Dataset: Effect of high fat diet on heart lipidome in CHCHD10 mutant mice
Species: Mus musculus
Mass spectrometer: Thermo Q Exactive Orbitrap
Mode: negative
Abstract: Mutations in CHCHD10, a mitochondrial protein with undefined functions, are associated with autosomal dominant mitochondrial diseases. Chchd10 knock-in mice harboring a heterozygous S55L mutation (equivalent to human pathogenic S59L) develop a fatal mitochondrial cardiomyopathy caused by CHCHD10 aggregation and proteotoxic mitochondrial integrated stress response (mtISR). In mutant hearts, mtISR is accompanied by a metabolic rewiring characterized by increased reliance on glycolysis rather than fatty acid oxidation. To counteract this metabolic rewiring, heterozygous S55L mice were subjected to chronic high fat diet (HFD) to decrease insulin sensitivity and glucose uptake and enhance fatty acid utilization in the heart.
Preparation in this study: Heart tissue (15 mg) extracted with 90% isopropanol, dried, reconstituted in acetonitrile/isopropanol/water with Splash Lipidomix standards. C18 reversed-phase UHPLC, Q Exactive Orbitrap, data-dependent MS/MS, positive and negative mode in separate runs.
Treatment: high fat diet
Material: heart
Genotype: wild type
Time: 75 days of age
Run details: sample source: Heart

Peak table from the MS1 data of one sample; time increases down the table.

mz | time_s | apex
622.5430 | 1202 | 1.1e5
906.6345 | 1202 | 9.5e4
980.5250 | 1202 | 9.3e4
715.5764 | 1202 | 9.3e4
1506.1247 | 1202 | 7.3e4
974.5060 | 1202 | 6.5e4
963.4940 | 1202 | 6.3e4
923.5128 | 1202 | 5.1e4
921.4900 | 1202 | 4.9e4
651.9508 | 1202 | 4.6e4
481.3329 | 1202 | 4.2e4
997.5155 | 1202 | 4.2e4
667.5175 | 1202 | 3.5e4
985.6275 | 1202 | 3.4e4
929.5280 | 1203 | 1.4e5
584.5261 | 1203 | 1.1e5
1570.1200 | 1203 | 8.8e4
601.5161 | 1203 | 8.5e4
1552.1077 | 1203 | 7.4e4
1535.1881 | 1203 | 6.8e4
963.6445 | 1203 | 5.6e4
782.5699 | 1203 | 5.3e4
946.5157 | 1203 | 5.3e4
663.6306 | 1203 | 4.7e4
1548.1327 | 1203 | 4.4e4
1522.1224 | 1204 | 2.9e5
786.5276 | 1204 | 1.5e5
1544.1046 | 1204 | 1.5e5
1496.1058 | 1204 | 7.5e4
1249.3108 | 1204 | 4.3e4
797.5485 | 1204 | 3.6e4
889.4839 | 1204 | 3.4e4
820.5876 | 1206 | 4.4e5
701.5105 | 1206 | 5.7e4
703.5640 | 1206 | 4.2e4
1531.1304 | 1206 | 3.7e4
1532.1627 | 1207 | 6.7e4
965.5077 | 1207 | 5.1e4
1538.1175 | 1207 | 4.8e4
888.5729 | 1207 | 4.5e4
880.5308 | 1208 | 3.4e5
807.5519 | 1208 | 2.7e5
1490.1177 | 1208 | 1.8e5
908.6394 | 1208 | 1.8e5
802.5170 | 1208 | 1.6e5
828.5206 | 1208 | 1.4e5
1512.1011 | 1208 | 1.2e5
897.5208 | 1208 | 1.1e5
1178.7803 | 1208 | 7.9e4
688.5296 | 1208 | 7.0e4
896.5089 | 1208 | 6.8e4
942.5012 | 1208 | 6.4e4
931.6399 | 1208 | 6.0e4
735.5811 | 1208 | 5.0e4
845.5079 | 1208 | 3.5e4
892.4866 | 1208 | 3.5e4
864.5139 | 1208 | 3.5e4
937.6345 | 1208 | 3.4e4
868.6454 | 1209 | 3.6e5
892.6430 | 1209 | 2.7e5
862.5608 | 1209 | 2.0e5
790.5745 | 1209 | 9.7e4
948.5201 | 1209 | 9.0e4
879.5488 | 1209 | 8.7e4
874.5109 | 1209 | 8.1e4
870.5015 | 1209 | 5.6e4
931.4928 | 1209 | 4.8e4
888.5352 | 1209 | 4.2e4
976.6973 | 1209 | 4.0e4
248.9219 | 1209 | 3.7e4
820.5481 | 1210 | 1.9e5
714.5462 | 1210 | 1.8e5
943.6743 | 1210 | 1.6e5
865.6572 | 1210 | 5.2e4
838.5976 | 1210 | 4.4e4
930.5447 | 1210 | 4.4e4
743.6057 | 1210 | 3.8e4
890.5678 | 1210 | 3.4e4
914.6122 | 1212 | 1.7e5
863.6136 | 1212 | 1.1e5
832.5455 | 1212 | 8.7e4
892.6812 | 1212 | 7.2e4
931.5991 | 1212 | 4.1e4
853.5325 | 1212 | 4.0e4
1011.6614 | 1212 | 3.9e4
854.5318 | 1212 | 3.6e4
873.6369 | 1213 | 8.3e4
890.6420 | 1213 | 7.8e4
982.6021 | 1213 | 4.9e4
633.6204 | 1213 | 4.5e4
837.5992 | 1213 | 4.5e4
876.5197 | 1213 | 3.5e4
675.5381 | 1213 | 3.5e4
838.5609 | 1214 | 4.3e5
855.5493 | 1214 | 1.7e5
1586.9536 | 1214 | 1.6e5
1152.7649 | 1214 | 1.5e5
1369.8600 | 1214 | 1.3e5
833.5702 | 1214 | 6.9e4
822.6366 | 1214 | 6.7e4
